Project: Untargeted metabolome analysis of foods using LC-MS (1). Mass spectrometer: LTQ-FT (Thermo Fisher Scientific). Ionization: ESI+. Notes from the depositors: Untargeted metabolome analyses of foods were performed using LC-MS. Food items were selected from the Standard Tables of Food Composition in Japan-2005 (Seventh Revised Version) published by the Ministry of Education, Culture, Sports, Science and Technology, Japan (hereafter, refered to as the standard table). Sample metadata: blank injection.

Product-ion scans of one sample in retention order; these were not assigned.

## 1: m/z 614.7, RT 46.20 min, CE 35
{"mass_to_charge": [614.8,597.2,596.5,593.8,581.8,573.4,552.2,550.1,516.5,473.8,463.7,389.3,353.2,311.4,308.4],
 "int": [654,929,999,98,295,440,208,675,625,300,427,317,699,328,344]}

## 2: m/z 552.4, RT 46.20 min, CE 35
{"mass_to_charge": [544.8,535.6,535.0,534.0,516.9,510.9,507.1,506.0,502.2,495.4,485.0,482.0,461.1,424.6,401.4,399.7,387.1,311.4,296.7,263.4,239.1],
 "int": [87,733,999,179,40,25,237,58,43,117,105,199,40,278,80,57,75,77,102,84,156]}

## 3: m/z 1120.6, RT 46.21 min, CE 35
{"mass_to_charge": [992.7,878.3,667.4],
 "int": [242,999,161]}

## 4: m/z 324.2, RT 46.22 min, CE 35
{"mass_to_charge": [268.2,212.1],
 "int": [999,22]}

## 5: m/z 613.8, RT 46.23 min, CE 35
{"mass_to_charge": [602.0,595.3,577.1,455.2,415.3,397.2],
 "int": [998,881,158,384,198,999]}

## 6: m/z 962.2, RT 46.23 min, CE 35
{"mass_to_charge": [857.5],
 "int": [999]}

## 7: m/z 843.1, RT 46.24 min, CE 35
{"mass_to_charge": [801.6,797.0,740.5,399.3],
 "int": [391,356,999,403]}

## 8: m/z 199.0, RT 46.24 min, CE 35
{"mass_to_charge": [181.0,170.5,169.2,163.2,158.0,156.1,155.0,142.9,138.3,137.3,125.1,120.8,112.0,111.1,109.0,107.2,100.1,97.9,97.1,95.7,95.1,92.9,86.1,85.0,82.9,81.0,76.9,72.3],
 "int": [530,38,84,240,999,52,48,41,136,91,61,67,72,137,65,50,88,168,209,57,102,189,36,74,45,330,97,27]}

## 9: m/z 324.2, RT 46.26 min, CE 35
{"mass_to_charge": [268.2,212.1],
 "int": [999,20]}

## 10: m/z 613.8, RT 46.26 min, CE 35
{"mass_to_charge": [614.1,595.4,590.2,583.6,567.3,555.3,552.1,549.4,521.9,471.7],
 "int": [836,558,621,999,429,329,242,287,559,545]}

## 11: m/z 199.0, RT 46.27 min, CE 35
{"mass_to_charge": [181.2,162.9,157.9,156.3,128.2,122.1,111.0,97.2,96.5,86.1,84.0,83.0,72.1,71.0],
 "int": [999,702,725,632,80,106,153,80,648,113,547,486,165,121]}

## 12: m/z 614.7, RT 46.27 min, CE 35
{"mass_to_charge": [596.2,316.5],
 "int": [724,999]}

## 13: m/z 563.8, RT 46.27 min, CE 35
{"mass_to_charge": [547.4,546.1,545.3,538.9,517.7,488.3,487.1,453.4,371.1,357.3,327.4,324.6,313.2,281.4,211.1,192.6,174.8],
 "int": [251,452,792,100,135,64,131,229,282,322,164,187,999,85,137,515,272]}

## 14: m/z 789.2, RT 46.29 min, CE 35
{"mass_to_charge": [779.4,771.6,306.0],
 "int": [469,999,511]}

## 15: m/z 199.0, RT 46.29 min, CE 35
{"mass_to_charge": [181.0,180.1,175.7,163.0,157.9,157.1,143.1,142.4,140.9,139.0,128.0,121.3,114.2,110.9,109.2,108.1,106.9,100.0,97.9,96.9,95.1,92.7,85.0,83.1,80.9,76.8,73.7,69.1],
 "int": [424,246,56,126,999,110,106,78,56,152,89,77,128,191,102,81,62,221,149,673,53,127,69,50,398,139,220,184]}

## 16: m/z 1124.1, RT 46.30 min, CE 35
{"mass_to_charge": [1124.3,1107.4,1058.2,885.4],
 "int": [211,999,863,736]}

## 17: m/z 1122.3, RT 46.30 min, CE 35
{"mass_to_charge": [1122.1,1072.0,1071.2,1070.3,1009.3,991.3,990.2,971.2,890.2,879.2,878.0,859.5,858.0,758.0,678.1,654.1,554.1,298.7],
 "int": [261,59,48,141,25,35,999,76,224,32,102,56,45,95,81,50,47,23]}

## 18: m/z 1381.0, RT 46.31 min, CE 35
{"mass_to_charge": [1338.7],
 "int": [999]}

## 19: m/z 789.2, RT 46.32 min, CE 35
{"mass_to_charge": [781.3,753.2],
 "int": [999,140]}

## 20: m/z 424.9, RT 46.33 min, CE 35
{"mass_to_charge": [408.7,407.4,406.6,370.0,369.3,367.4,354.0,320.9,301.6,227.4,170.9],
 "int": [266,785,999,190,75,199,362,266,170,281,237]}

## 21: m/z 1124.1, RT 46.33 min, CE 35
{"mass_to_charge": [1124.3,1119.8,1018.9],
 "int": [165,999,141]}

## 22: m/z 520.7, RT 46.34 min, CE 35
{"mass_to_charge": [520.9,515.3,512.1,504.8,503.3,502.0,485.6,474.9,474.0,462.5,433.4,407.9,373.3,371.1,350.0,328.4,313.2,262.6,237.3,207.2],
 "int": [242,212,77,547,999,187,117,212,109,306,124,141,133,526,70,135,421,353,93,395]}

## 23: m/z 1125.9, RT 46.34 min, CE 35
{"mass_to_charge": [1107.2,1093.3],
 "int": [999,651]}

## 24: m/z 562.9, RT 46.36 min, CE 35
{"mass_to_charge": [545.2,544.0,371.4,324.1,233.0],
 "int": [999,609,395,767,800]}

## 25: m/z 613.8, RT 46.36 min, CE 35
{"mass_to_charge": [595.0,593.1,578.5,510.3,478.9,415.2,235.5],
 "int": [999,300,370,148,514,74,184]}

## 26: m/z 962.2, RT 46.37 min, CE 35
{"mass_to_charge": [936.5,924.0,865.2,715.2,566.1],
 "int": [999,624,376,194,194]}

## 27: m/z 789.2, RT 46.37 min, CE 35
{"mass_to_charge": [772.3,770.0,768.9,766.6,753.5,616.7],
 "int": [930,999,497,689,816,342]}

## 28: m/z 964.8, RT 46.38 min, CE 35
{"mass_to_charge": [965.3],
 "int": [999]}

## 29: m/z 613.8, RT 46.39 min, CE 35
{"mass_to_charge": [482.9,469.7,257.4],
 "int": [544,270,999]}

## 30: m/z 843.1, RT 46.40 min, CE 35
{"mass_to_charge": [843.2,810.8,761.6,751.3],
 "int": [391,999,239,859]}
